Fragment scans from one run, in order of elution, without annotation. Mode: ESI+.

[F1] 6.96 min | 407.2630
86.102 23
107.085 13
114.094 18
133.099 9
149.032 12
159.122 13
165.130 12
177.134 11
182.156 13
182.162 13
263.199 12
263.213 11
264.210 14
329.252 11
346.273 100
346.297 16
347.245 28
347.258 93
347.278 60
348.259 30
361.294 13
364.285 67
365.293 26
371.268 43
372.255 13
372.271 17
389.281 47
390.260 22

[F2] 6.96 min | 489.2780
100.115 5
114.098 9
149.030 6
167.106 5
201.098 9
251.119 5
255.110 4
330.206 4
347.252 10
347.270 9
348.257 6
354.284 9
369.231 10
369.246 46
370.242 8
371.175 5
386.266 98
387.267 18
393.233 6
396.246 5
412.206 5
429.198 5
429.273 100
429.314 4
430.279 36
446.301 97
447.295 14
447.317 5

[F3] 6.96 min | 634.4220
114.088 37
129.096 49
136.078 34
183.070 41
217.127 35
246.154 28
262.174 100
263.144 33
279.092 38
326.212 60
330.152 33
374.163 33
409.234 35
419.061 38
435.310 33
466.218 35
518.189 64
524.816 37
527.653 33
555.478 78
561.341 48
571.301 48
574.653 39
578.019 29
583.334 30
610.354 42
616.914 38
617.289 53

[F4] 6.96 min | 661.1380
120.087 14
149.032 25
193.052 37
217.121 13
226.146 15
237.076 100
237.087 20
238.073 18
247.143 13
262.145 15
328.192 13
350.080 12
360.256 26
375.803 12
385.680 16
409.250 17
451.101 13
475.246 16
488.150 17
492.740 19
500.109 14
567.290 15
585.298 20
600.825 13
601.238 14
618.316 26
652.787 13

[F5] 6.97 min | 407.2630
109.065 7
149.096 6
150.095 6
177.126 12
179.150 7
191.146 6
200.156 6
263.203 8
323.239 6
329.241 7
329.253 6
346.277 79
347.259 100
347.283 12
348.261 18
364.282 36
364.299 11
365.283 6
365.301 7
371.265 30
371.283 13
372.257 8
372.275 6
389.272 10
389.288 14
390.266 16
390.298 6
407.265 8

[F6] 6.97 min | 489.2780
100.117 8
195.939 8
210.146 6
234.201 5
235.139 6
253.944 8
257.197 7
287.182 6
296.287 6
321.138 5
336.338 5
347.254 17
349.239 9
369.238 18
369.252 19
386.267 74
386.280 19
387.260 9
387.276 8
389.289 10
429.208 8
429.273 100
430.217 5
430.281 32
433.305 5
446.302 57
447.301 17
471.273 5

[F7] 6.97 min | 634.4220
107.090 47
118.090 54
135.080 58
146.061 47
151.111 46
186.094 38
237.187 35
247.123 60
266.081 48
319.918 100
362.890 37
385.132 43
396.184 41
419.329 38
453.287 57
473.193 40
488.245 39
492.255 89
495.221 36
527.319 39
528.791 53
535.312 64
567.014 48
574.214 36
582.211 46
589.275 39
598.291 37
625.960 40

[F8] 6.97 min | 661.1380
114.094 38
168.101 31
193.049 44
231.082 57
237.073 100
283.254 67
292.097 40
299.180 36
347.226 76
353.142 36
375.220 34
431.186 33
455.172 31
480.145 34
487.075 55
501.378 79
507.304 55
515.159 70
535.768 32
544.332 40
551.423 51
590.344 43
590.882 35
600.291 35
630.341 46
642.451 64
644.238 37
645.255 52

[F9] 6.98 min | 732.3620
110.071 4
156.077 18
341.128 1
357.219 1
358.149 1
376.159 10
377.164 1
377.179 1
402.144 1
414.232 1
521.219 2
704.373 1
714.358 3
715.365 2
732.371 100

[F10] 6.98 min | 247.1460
105.070 49
105.076 81
107.051 33
115.055 82
117.075 33
121.031 46
123.083 33
124.084 44
124.091 51
124.097 35
133.101 36
141.076 57
143.056 49
143.084 40
144.064 64
145.101 42
148.047 68
148.085 61
163.120 37
171.023 35
177.058 62
192.093 100
205.086 35
206.096 58
220.120 50
230.159 46
232.116 69
233.127 87

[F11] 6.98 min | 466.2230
99.046 87
124.073 49
134.066 47
145.101 58
180.146 52
183.148 40
184.113 56
202.104 54
213.201 55
216.110 42
220.157 81
228.170 53
244.070 40
245.113 40
250.059 40
254.231 51
256.157 45
267.142 41
308.190 45
321.204 46
340.171 100
349.174 40
351.427 43
390.274 65
394.194 75
407.376 47
420.720 45
449.233 51

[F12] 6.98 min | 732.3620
110.072 3
146.067 1
156.078 18
203.086 1
357.218 1
376.162 8
377.165 1
402.148 1
413.267 1
462.197 1
472.965 1
521.213 1
522.221 1
578.314 1
710.414 1
714.342 1
714.361 2
715.373 1
732.371 100

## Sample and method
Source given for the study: cover crops
Preparation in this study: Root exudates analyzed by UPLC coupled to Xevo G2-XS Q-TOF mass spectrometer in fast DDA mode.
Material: root exudate
Title: CoverCrop RootExudates LCMS/MS DDA
